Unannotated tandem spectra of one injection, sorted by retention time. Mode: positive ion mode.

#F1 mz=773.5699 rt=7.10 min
Peak m/z	height
115.111	0.30
117.089	0.11
173.122	0.11
173.153	0.71
175.130	0.09
191.164	0.07
231.195	0.34
249.205	0.15
289.238	0.10
307.249	0.10
365.295	0.12
713.535	1.00
714.543	0.34
715.546	0.20

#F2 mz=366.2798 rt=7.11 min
Peak m/z	height
93.068	0.15
115.075	0.32
115.110	0.64
117.091	1.00
118.096	0.17
166.135	0.13
173.154	0.53
174.155	0.18
175.132	0.51
176.138	0.21
176.157	0.13
185.131	0.12
231.192	0.17
233.173	0.43

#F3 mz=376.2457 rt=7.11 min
Peak m/z	height
95.085	0.09
171.085	0.10
173.041	0.09
181.193	0.11
186.051	0.13
187.024	0.10
209.061	0.10
231.090	0.21
233.090	0.09
325.162	0.11
329.167	0.10
347.176	0.13
347.232	0.10
376.247	1.00

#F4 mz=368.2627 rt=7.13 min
Peak m/z	height
99.078	0.22
101.101	0.13
115.111	0.23
117.090	1.00
135.084	0.16
173.152	0.42
175.132	0.35
185.137	0.13
228.236	0.14
231.194	0.19
233.177	0.56
268.263	0.14
331.223	0.16
349.256	0.17

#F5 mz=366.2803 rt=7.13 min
Peak m/z	height
81.030	0.26
99.078	0.33
115.111	1.00
117.092	0.60
118.096	0.23
135.110	0.20
173.156	0.98
174.141	0.20
175.132	0.41
233.172	0.46
234.170	0.24
252.198	0.20
266.104	0.22
289.241	0.31

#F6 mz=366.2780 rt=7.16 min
Peak m/z	height
101.094	0.29
114.872	0.23
115.110	1.00
117.090	1.00
118.095	0.26
173.152	0.75
175.133	0.61
189.166	0.23
193.145	0.36
231.198	0.22
233.172	0.47
234.180	0.26
293.226	0.24
307.249	0.33

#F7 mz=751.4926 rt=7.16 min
Peak m/z	height
101.096	0.08
133.087	0.08
206.973	0.08
277.056	0.09
283.178	0.09
291.224	0.08
301.170	0.08
385.226	0.08
385.728	0.10
386.264	0.10
458.797	0.11
529.334	0.09
749.934	0.08
751.495	1.00

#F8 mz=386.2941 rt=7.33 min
Peak m/z	height
99.080	0.05
101.096	0.06
115.076	0.10
115.112	0.33
116.115	0.06
117.092	1.00
118.094	0.18
173.154	0.18
175.133	0.76
176.135	0.07
233.175	0.22
234.180	0.08
291.217	0.09
367.272	0.05

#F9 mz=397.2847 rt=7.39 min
Peak m/z	height
81.030	0.16
101.096	0.16
115.077	0.20
115.112	0.75
117.091	1.00
135.100	0.14
173.153	0.62
174.155	0.13
175.132	0.61
176.135	0.12
233.175	0.33
234.178	0.16
291.216	0.18
387.275	0.12

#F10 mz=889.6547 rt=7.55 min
Peak m/z	height
115.112	0.72
117.091	0.36
173.155	0.91
174.159	0.34
231.196	0.64
249.208	0.37
289.237	0.28
307.246	0.36
347.284	0.32
365.288	0.29
465.349	0.23
829.629	1.00
830.633	0.60
831.628	0.30

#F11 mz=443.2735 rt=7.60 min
Peak m/z	height
115.111	0.70
173.151	0.61
186.009	0.46
191.021	0.62
207.010	0.45
232.064	0.43
247.053	0.66
249.038	0.55
249.063	0.44
261.135	0.49
307.107	0.44
309.067	0.44
366.146	0.54
443.279	1.00

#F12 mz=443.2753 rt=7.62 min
Peak m/z	height
115.115	0.40
173.155	0.23
175.170	0.21
177.023	0.23
189.004	0.78
208.014	0.24
231.058	0.26
247.046	0.29
251.054	0.35
259.115	0.27
289.099	0.22
299.169	0.23
441.775	0.33
443.274	1.00

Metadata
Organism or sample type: Homo sapiens
Instrument: maXis
Method: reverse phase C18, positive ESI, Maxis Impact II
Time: Week 12
Clinical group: healthy
Material: skin swab, armpit
Title: Lululemon clothes study
